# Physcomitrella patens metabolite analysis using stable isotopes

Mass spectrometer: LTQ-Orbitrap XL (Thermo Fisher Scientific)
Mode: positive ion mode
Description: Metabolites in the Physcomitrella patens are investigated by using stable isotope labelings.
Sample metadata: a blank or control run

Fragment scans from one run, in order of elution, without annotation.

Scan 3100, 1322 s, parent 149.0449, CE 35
strong (>30%): 133.0414

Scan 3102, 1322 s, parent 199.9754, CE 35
strong (>30%): 158.9898
weak (<5%): 176.8060

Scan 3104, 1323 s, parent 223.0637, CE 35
strong (>30%): 207.0760
medium (5-30%): 183.0794 208.1167 209.0980

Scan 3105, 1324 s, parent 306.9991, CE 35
strong (>30%): 265.8727

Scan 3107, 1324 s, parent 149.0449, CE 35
strong (>30%): 133.0014
weak (<5%): 121.1417

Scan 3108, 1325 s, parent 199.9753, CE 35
strong (>30%): 158.9422
medium (5-30%): 74.1555
weak (<5%): 100.1276 176.8914

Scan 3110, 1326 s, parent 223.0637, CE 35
strong (>30%): 207.0927
medium (5-30%): 182.9955 208.1490 209.0473

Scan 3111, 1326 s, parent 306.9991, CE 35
strong (>30%): 265.8488

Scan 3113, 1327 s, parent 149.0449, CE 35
strong (>30%): 133.0497
weak (<5%): 121.1237

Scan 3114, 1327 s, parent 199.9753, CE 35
strong (>30%): 158.9688
medium (5-30%): 74.1012
weak (<5%): 176.9229

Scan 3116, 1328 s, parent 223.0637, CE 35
strong (>30%): 207.0954
medium (5-30%): 183.0065 208.1208 209.0581

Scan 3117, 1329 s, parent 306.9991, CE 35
strong (>30%): 265.8721
medium (5-30%): 283.7468

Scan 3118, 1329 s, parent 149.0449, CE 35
strong (>30%): 133.0140

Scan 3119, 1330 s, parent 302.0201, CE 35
strong (>30%): 260.8120
medium (5-30%): 278.7052

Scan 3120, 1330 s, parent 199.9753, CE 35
strong (>30%): 158.9659
medium (5-30%): 74.0631

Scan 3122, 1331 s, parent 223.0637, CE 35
strong (>30%): 207.0594
medium (5-30%): 182.9869 208.1080 209.0712

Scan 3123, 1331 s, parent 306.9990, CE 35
strong (>30%): 265.8978

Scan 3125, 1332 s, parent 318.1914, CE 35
strong (>30%): 255.1615 273.2593 276.9507 282.1517 283.1769 300.0551 301.1055 302.9010
medium (5-30%): 237.1349 251.1996 266.0540 274.0271 279.8026 304.8864

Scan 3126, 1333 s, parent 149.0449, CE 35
strong (>30%): 132.9884
weak (<5%): 121.0765

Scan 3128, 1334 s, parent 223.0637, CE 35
strong (>30%): 207.0595
medium (5-30%): 183.0898 208.1003 209.0462

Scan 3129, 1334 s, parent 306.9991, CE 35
strong (>30%): 265.8817

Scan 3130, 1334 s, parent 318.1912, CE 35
strong (>30%): 273.1335 276.9315 299.9788 301.1020 303.0672
medium (5-30%): 236.9849 255.1090 259.0410 270.2950 272.1570 278.0836 281.8289 299.2012 309.0760

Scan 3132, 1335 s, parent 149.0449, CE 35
strong (>30%): 133.0237
weak (<5%): 121.0917

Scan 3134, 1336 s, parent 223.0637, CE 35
strong (>30%): 207.0712
medium (5-30%): 183.0105 208.0917 209.0533

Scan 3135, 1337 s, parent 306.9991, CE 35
strong (>30%): 265.8324

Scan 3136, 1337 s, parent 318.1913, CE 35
strong (>30%): 255.1190 273.1682 276.9835 300.3018
medium (5-30%): 260.2629 276.0148 290.1713 294.8206 295.7765 296.8787 299.3512 301.0262 301.9073 302.9466

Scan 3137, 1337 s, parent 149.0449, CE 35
strong (>30%): 133.0581
weak (<5%): 121.1503

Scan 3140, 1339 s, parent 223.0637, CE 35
strong (>30%): 207.0483
medium (5-30%): 183.0168 208.0803 209.0644

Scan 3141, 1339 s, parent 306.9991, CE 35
strong (>30%): 265.8813
medium (5-30%): 283.6915

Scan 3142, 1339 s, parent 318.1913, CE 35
strong (>30%): 255.1921 276.8827 300.0420 301.0402
medium (5-30%): 215.2530 237.2427 272.1457 272.8878 274.3158 277.9303 282.0631 282.8679 290.1627 295.0304

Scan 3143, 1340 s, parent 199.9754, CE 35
strong (>30%): 158.9972
medium (5-30%): 74.1048
weak (<5%): 176.9435

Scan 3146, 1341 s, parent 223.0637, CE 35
strong (>30%): 207.0495
medium (5-30%): 182.9812 208.1394 209.1011

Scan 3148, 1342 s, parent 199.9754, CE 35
strong (>30%): 158.9612
medium (5-30%): 74.1355
weak (<5%): 176.7958

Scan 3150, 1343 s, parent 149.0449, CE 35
strong (>30%): 132.9904
weak (<5%): 121.0758

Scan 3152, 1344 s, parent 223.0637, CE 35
strong (>30%): 207.0886
medium (5-30%): 182.9570 208.1009 209.0713

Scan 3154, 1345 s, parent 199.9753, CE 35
strong (>30%): 159.0053
weak (<5%): 176.9170

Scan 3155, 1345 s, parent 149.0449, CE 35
strong (>30%): 133.1403
weak (<5%): 121.1064

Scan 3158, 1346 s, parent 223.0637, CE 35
strong (>30%): 207.0334
medium (5-30%): 183.0179 208.0880 209.0920

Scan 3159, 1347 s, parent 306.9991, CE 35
strong (>30%): 265.8788

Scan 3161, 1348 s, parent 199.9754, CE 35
strong (>30%): 159.0428
medium (5-30%): 74.1348
weak (<5%): 176.8958

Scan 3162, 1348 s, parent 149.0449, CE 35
strong (>30%): 133.0415

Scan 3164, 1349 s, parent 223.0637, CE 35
strong (>30%): 207.1085
medium (5-30%): 182.9892 208.1633 209.0571

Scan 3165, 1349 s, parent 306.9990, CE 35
strong (>30%): 265.9112

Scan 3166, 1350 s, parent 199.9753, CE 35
strong (>30%): 158.9135
weak (<5%): 176.9173

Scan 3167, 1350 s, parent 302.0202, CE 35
strong (>30%): 260.7522
medium (5-30%): 278.7101

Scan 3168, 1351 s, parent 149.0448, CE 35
strong (>30%): 133.0494
weak (<5%): 121.0512

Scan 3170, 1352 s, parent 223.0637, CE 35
strong (>30%): 207.1234
medium (5-30%): 182.9424 208.1424 209.0645

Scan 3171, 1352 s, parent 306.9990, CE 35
strong (>30%): 265.9275
medium (5-30%): 283.7125

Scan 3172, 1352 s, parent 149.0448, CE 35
strong (>30%): 133.0327
weak (<5%): 121.1398

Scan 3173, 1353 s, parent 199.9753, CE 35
strong (>30%): 158.9180
medium (5-30%): 74.0964
weak (<5%): 176.9620

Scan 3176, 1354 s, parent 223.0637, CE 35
strong (>30%): 207.0746
medium (5-30%): 183.0128 208.1598 209.0848

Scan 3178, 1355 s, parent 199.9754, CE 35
strong (>30%): 158.9758
medium (5-30%): 74.0949
weak (<5%): 176.9101

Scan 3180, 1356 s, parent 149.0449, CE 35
strong (>30%): 133.0299
weak (<5%): 121.1947

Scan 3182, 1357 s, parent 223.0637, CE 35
strong (>30%): 207.0870
medium (5-30%): 183.0713 208.0950 209.0408

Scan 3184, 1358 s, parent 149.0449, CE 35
strong (>30%): 133.0310
weak (<5%): 121.1259

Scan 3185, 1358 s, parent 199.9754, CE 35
strong (>30%): 159.0228
medium (5-30%): 74.0681

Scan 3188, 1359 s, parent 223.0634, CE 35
strong (>30%): 207.1144
medium (5-30%): 182.9340 208.0768 209.0324

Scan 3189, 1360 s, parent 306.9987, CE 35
strong (>30%): 265.9301
weak (<5%): 283.7871

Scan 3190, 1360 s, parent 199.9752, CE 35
strong (>30%): 158.9427
medium (5-30%): 74.0795
weak (<5%): 176.9246

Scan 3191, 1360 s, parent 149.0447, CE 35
strong (>30%): 133.0189
weak (<5%): 121.1154

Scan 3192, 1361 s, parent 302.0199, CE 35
strong (>30%): 260.8191
medium (5-30%): 278.2317 278.9130

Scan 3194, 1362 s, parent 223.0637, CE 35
strong (>30%): 207.0711
medium (5-30%): 182.9033 208.0463 209.0770

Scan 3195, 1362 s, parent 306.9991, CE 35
strong (>30%): 265.9003

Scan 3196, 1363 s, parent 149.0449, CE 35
strong (>30%): 133.0711

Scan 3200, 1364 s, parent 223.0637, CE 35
strong (>30%): 207.1127
medium (5-30%): 182.9498 208.0826 209.0459

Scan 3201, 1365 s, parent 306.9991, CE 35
strong (>30%): 265.8398

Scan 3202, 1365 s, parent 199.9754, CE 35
strong (>30%): 158.9957
medium (5-30%): 74.0899

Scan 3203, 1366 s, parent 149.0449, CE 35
strong (>30%): 133.0147
weak (<5%): 121.1358

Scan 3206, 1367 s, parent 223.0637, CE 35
strong (>30%): 207.0829
medium (5-30%): 183.0434 208.1298 209.0531

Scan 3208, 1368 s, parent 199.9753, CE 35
strong (>30%): 158.9781
medium (5-30%): 74.0927
weak (<5%): 176.8868

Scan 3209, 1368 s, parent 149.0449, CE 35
strong (>30%): 133.0236
weak (<5%): 121.1083

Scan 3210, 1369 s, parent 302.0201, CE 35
strong (>30%): 260.7834
medium (5-30%): 278.7970

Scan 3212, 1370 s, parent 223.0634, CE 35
strong (>30%): 207.0970
medium (5-30%): 183.0138 208.1521 209.0572

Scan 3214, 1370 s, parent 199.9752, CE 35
strong (>30%): 159.0590
medium (5-30%): 74.0379
weak (<5%): 176.8656

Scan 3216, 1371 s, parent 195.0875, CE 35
strong (>30%): 138.1100 139.1288 154.9900
medium (5-30%): 172.9197 178.0895 179.2022
weak (<5%): 90.0095

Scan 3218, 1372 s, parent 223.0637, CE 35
strong (>30%): 207.1360
medium (5-30%): 182.9786 208.0895 209.0510

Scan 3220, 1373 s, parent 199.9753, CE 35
strong (>30%): 158.9108
medium (5-30%): 74.0894
weak (<5%): 100.1813

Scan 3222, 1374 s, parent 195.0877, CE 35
strong (>30%): 138.1016 139.0656 154.9261
medium (5-30%): 178.1449
weak (<5%): 179.0733

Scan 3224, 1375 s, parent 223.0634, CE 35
strong (>30%): 207.0438
medium (5-30%): 183.1209 208.1222 209.1260

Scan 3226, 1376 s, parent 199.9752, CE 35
strong (>30%): 158.9704
medium (5-30%): 74.1466
weak (<5%): 176.8559

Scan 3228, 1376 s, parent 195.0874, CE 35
strong (>30%): 138.1034 139.0976 154.9840
medium (5-30%): 178.1357
weak (<5%): 134.1167 151.1540 152.1298 173.0079 179.0742

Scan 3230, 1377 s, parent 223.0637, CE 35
strong (>30%): 207.0959
medium (5-30%): 183.0986 208.1162 209.0809

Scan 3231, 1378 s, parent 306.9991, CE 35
strong (>30%): 265.8804
weak (<5%): 283.1147 283.7870 289.1690

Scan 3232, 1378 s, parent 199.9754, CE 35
strong (>30%): 158.9359

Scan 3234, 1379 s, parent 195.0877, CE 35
strong (>30%): 138.1345 139.0663 155.0344
medium (5-30%): 178.1589
weak (<5%): 89.0375 152.0827

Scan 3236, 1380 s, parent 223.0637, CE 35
strong (>30%): 207.1163
medium (5-30%): 182.9771 208.1647 209.0549

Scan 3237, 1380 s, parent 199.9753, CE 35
strong (>30%): 159.0097
medium (5-30%): 74.1204

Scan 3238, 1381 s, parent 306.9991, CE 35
strong (>30%): 265.8515

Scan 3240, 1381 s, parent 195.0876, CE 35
strong (>30%): 138.1105 139.0915 154.8668
medium (5-30%): 178.0833 179.0889
weak (<5%): 152.1660 160.1769 168.0666

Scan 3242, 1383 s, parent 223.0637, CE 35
strong (>30%): 207.0524
medium (5-30%): 183.0248 208.0700 209.1116

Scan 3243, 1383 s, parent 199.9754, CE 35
strong (>30%): 158.9895
medium (5-30%): 74.1540
